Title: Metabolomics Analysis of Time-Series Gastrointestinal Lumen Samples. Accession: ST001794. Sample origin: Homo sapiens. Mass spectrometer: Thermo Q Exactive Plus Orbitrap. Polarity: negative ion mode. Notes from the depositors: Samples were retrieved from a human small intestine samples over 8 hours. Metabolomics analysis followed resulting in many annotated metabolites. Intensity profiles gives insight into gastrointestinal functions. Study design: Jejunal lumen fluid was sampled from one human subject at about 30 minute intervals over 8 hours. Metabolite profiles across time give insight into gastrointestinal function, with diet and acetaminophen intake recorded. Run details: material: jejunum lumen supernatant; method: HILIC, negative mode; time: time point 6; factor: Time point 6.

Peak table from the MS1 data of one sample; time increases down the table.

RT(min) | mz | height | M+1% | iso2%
11.48 | 75.007 | 9.6e4 | - | -
11.49 | 102.947 | 2.5e5 | 1 | -
11.52 | 133.013 | 3.4e5 | - | -
11.52 | 75.007 | 9.9e4 | - | -
11.53 | 101.023 | 8.9e4 | - | -
11.54 | 152.977 | 2.1e5 | - | -
11.55 | 132.866 | 4.2e5 | - | -
11.57 | 102.947 | 2.7e5 | - | -
11.57 | 96.968 | 1.2e5 | - | -
11.58 | 75.007 | 9.5e4 | - | -
11.59 | 101.023 | 8.6e4 | - | -
11.60 | 112.984 | 4.3e5 | - | -
11.60 | 132.866 | 4.1e5 | - | -
11.60 | 102.947 | 2.8e5 | - | -
11.60 | 161.044 | 2.2e5 | - | -
11.61 | 128.973 | 1.1e5 | - | -
11.61 | 112.984 | 4.0e5 | - | -
11.61 | 154.973 | 3.6e5 | - | -
11.61 | 87.007 | 8.5e4 | - | -
11.62 | 133.013 | 3.3e5 | - | -
11.62 | 102.947 | 2.6e5 | - | -
11.63 | 132.866 | 4.3e5 | - | -
11.63 | 112.984 | 4.2e5 | - | -
11.63 | 154.973 | 3.9e5 | - | -
11.63 | 152.977 | 2.7e5 | - | -
11.64 | 75.007 | 9.1e4 | - | -
11.67 | 132.866 | 4.3e5 | - | -
11.67 | 154.973 | 4.1e5 | - | -
11.67 | 102.947 | 2.6e5 | - | -
11.67 | 128.876 | 1.1e5 | - | -
11.68 | 75.007 | 9.2e4 | - | -
11.68 | 289.936 | 1.7e5 | - | -
11.69 | 152.977 | 3.0e5 | - | -
11.70 | 230.955 | 6.3e5 | - | -
11.70 | 154.973 | 4.1e5 | - | -
11.70 | 102.947 | 2.8e5 | - | -
11.71 | 87.007 | 8.9e4 | - | -
11.72 | 132.866 | 4.6e5 | - | -
11.72 | 154.973 | 4.1e5 | - | -
11.72 | 133.013 | 3.4e5 | - | -
11.72 | 128.973 | 1.3e5 | - | -
11.73 | 112.984 | 4.0e5 | - | -
11.73 | 102.947 | 2.9e5 | 3 | -
11.74 | 206.972 | 6.1e5 | - | -
11.74 | 256.954 | 6.0e5 | - | -
11.74 | 132.866 | 4.4e5 | - | -
11.75 | 228.959 | 1.5e5 | - | -
11.75 | 96.968 | 1.2e5 | - | -
11.75 | 75.007 | 9.1e4 | - | -
11.75 | 89.023 | 2.6e5 | - | -
11.76 | 204.955 | 2.2e5 | - | -
11.76 | 128.973 | 1.3e5 | - | -
11.76 | 111.007 | 7.2e4 | - | -
11.77 | 112.984 | 3.9e5 | - | -
11.77 | 133.013 | 3.3e5 | - | -
11.77 | 152.977 | 2.9e5 | 3 | -
11.77 | 154.973 | 4.4e5 | - | -
11.77 | 89.023 | 2.8e5 | - | -
11.78 | 75.007 | 9.5e4 | - | -
11.78 | 128.973 | 1.2e5 | - | -
11.78 | 87.007 | 8.3e4 | - | -
11.79 | 111.007 | 7.9e4 | - | -
11.80 | 112.984 | 4.0e5 | - | -
11.81 | 132.866 | 4.4e5 | - | -
11.81 | 152.977 | 2.7e5 | - | -
11.81 | 192.022 | 9.8e4 | - | -
11.82 | 75.007 | 9.7e4 | - | -
11.82 | 87.007 | 9.0e4 | - | -
11.83 | 112.984 | 4.1e5 | - | -
11.85 | 112.984 | 4.1e5 | - | -
11.86 | 102.947 | 2.6e5 | - | -
11.87 | 102.947 | 2.6e5 | - | -
11.88 | 101.023 | 9.1e4 | 5 | -
11.89 | 112.984 | 4.2e5 | - | -
11.89 | 132.866 | 5.0e5 | - | -
11.89 | 133.013 | 3.3e5 | - | -
11.89 | 128.973 | 1.0e5 | - | -
11.90 | 178.956 | 1.2e5 | - | -
11.90 | 75.007 | 1.1e5 | - | -
11.90 | 89.023 | 2.7e5 | - | -
11.91 | 136.908 | 8.8e4 | - | -
11.91 | 112.984 | 4.3e5 | - | -
11.91 | 102.947 | 2.5e5 | - | -
11.93 | 132.866 | 4.8e5 | - | -
11.93 | 112.984 | 4.4e5 | - | -
11.94 | 96.968 | 1.0e5 | - | -
11.94 | 87.007 | 8.9e4 | - | -
11.95 | 136.908 | 8.4e4 | - | -
11.95 | 112.984 | 4.5e5 | - | -
11.98 | 132.866 | 5.2e5 | - | -
11.98 | 96.968 | 1.1e5 | - | -
11.98 | 112.984 | 4.6e5 | - | -
11.98 | 89.023 | 2.9e5 | - | -
11.98 | 102.947 | 2.4e5 | - | -
11.99 | 75.007 | 9.4e4 | - | -
12.01 | 133.013 | 3.0e5 | - | -
12.02 | 112.984 | 4.7e5 | - | -
12.02 | 96.968 | 1.1e5 | - | -
12.03 | 89.023 | 2.7e5 | - | -
12.03 | 112.984 | 4.7e5 | - | -
12.04 | 132.866 | 5.4e5 | - | -
12.04 | 134.864 | 4.1e5 | - | -
12.04 | 102.947 | 2.4e5 | - | -
12.04 | 128.877 | 1.1e5 | - | -
12.05 | 112.984 | 4.9e5 | - | -
12.06 | 132.866 | 4.7e5 | - | -
12.07 | 89.023 | 2.7e5 | - | -
12.07 | 75.007 | 8.6e4 | - | -
12.09 | 132.866 | 5.4e5 | - | -
12.09 | 112.984 | 5.1e5 | - | -
12.09 | 133.013 | 3.0e5 | - | -
12.09 | 136.862 | 1.6e5 | - | -
12.09 | 111.007 | 8.3e4 | - | -
12.10 | 102.947 | 2.3e5 | - | -
12.11 | 96.968 | 1.0e5 | - | -
12.11 | 87.007 | 8.6e4 | - | -
12.11 | 75.007 | 9.5e4 | - | -
12.12 | 133.013 | 3.0e5 | - | -
12.13 | 132.866 | 4.9e5 | - | -
12.13 | 101.023 | 8.9e4 | - | -
12.13 | 136.908 | 9.9e4 | - | -
12.14 | 112.984 | 5.3e5 | - | -
12.14 | 102.947 | 2.2e5 | - | -
12.14 | 87.007 | 8.0e4 | - | -
12.15 | 89.023 | 2.7e5 | - | -
12.16 | 112.984 | 5.5e5 | - | -
12.18 | 132.866 | 4.6e5 | - | -
12.19 | 89.023 | 2.6e5 | - | -
12.19 | 101.023 | 8.5e4 | - | -
12.19 | 75.007 | 8.6e4 | - | -
12.20 | 112.984 | 5.5e5 | - | -
12.20 | 89.023 | 2.9e5 | - | -
12.21 | 101.023 | 8.4e4 | - | -
12.22 | 132.866 | 4.7e5 | - | -
12.22 | 133.013 | 2.9e5 | - | -
12.22 | 128.877 | 1.2e5 | - | -
12.22 | 96.968 | 1.1e5 | - | -
12.23 | 102.947 | 2.1e5 | - | -
12.23 | 112.984 | 5.7e5 | - | -
12.24 | 75.007 | 9.6e4 | - | -
12.25 | 87.007 | 7.5e4 | - | -
12.25 | 102.947 | 1.9e5 | - | -
12.25 | 75.007 | 9.8e4 | - | -
12.27 | 112.984 | 6.0e5 | - | -
12.27 | 61.987 | 8.8e4 | - | -
12.27 | 101.023 | 8.6e4 | - | -
12.27 | 133.013 | 2.8e5 | - | -
12.27 | 89.023 | 2.7e5 | - | -
12.29 | 112.984 | 6.2e5 | - | -
12.29 | 133.013 | 2.7e5 | - | -
12.30 | 132.866 | 4.5e5 | - | -
12.30 | 96.968 | 1.0e5 | - | -
12.30 | 101.023 | 8.8e4 | - | -
12.31 | 133.013 | 2.8e5 | - | -
12.33 | 61.987 | 7.6e4 | - | -
12.33 | 75.007 | 9.1e4 | - | -
12.33 | 87.007 | 8.5e4 | - | -
12.34 | 133.013 | 2.7e5 | - | -
12.34 | 132.866 | 4.2e5 | - | -
12.34 | 61.987 | 7.7e4 | - | -
12.35 | 112.984 | 6.3e5 | - | -
12.35 | 89.023 | 2.6e5 | - | -
12.36 | 112.984 | 6.4e5 | - | -
12.36 | 96.968 | 9.9e4 | - | -
12.37 | 133.013 | 2.6e5 | - | -
12.37 | 102.947 | 1.8e5 | - | -
12.38 | 89.023 | 2.8e5 | - | -
12.38 | 132.866 | 4.4e5 | - | -
12.38 | 61.987 | 8.4e4 | - | -
12.39 | 146.937 | 5.2e5 | - | -
12.39 | 75.007 | 9.9e4 | - | -
12.40 | 136.908 | 9.6e4 | - | -
12.40 | 96.968 | 1.0e5 | - | -
12.41 | 132.866 | 4.1e5 | - | -
12.42 | 75.007 | 9.2e4 | - | -
12.43 | 132.866 | 4.0e5 | - | -
12.45 | 102.955 | 1.6e5 | - | -
12.45 | 75.007 | 9.5e4 | - | -
12.45 | 61.987 | 8.8e4 | - | -
12.45 | 111.007 | 7.2e4 | - | -
12.47 | 96.968 | 1.0e5 | - | -
12.47 | 101.023 | 8.3e4 | - | -
12.48 | 180.898 | 1.9e5 | - | -
12.48 | 102.955 | 1.7e5 | - | -
12.48 | 132.866 | 4.5e5 | - | -
12.48 | 133.013 | 2.8e5 | - | -
12.48 | 136.908 | 9.5e4 | - | -
12.48 | 65.013 | 7.2e4 | - | -
12.49 | 87.007 | 9.0e4 | - | -
12.49 | 101.023 | 8.6e4 | - | -
12.49 | 89.023 | 2.8e5 | - | -
12.50 | 87.007 | 8.5e4 | - | -
12.50 | 136.908 | 8.4e4 | - | -
12.51 | 61.987 | 9.1e4 | - | -
12.52 | 87.007 | 9.1e4 | - | -
12.53 | 132.866 | 4.1e5 | - | -
12.53 | 102.955 | 1.7e5 | - | -
12.53 | 133.013 | 2.7e5 | - | -
12.53 | 89.023 | 2.9e5 | - | -
12.55 | 133.013 | 2.5e5 | - | -
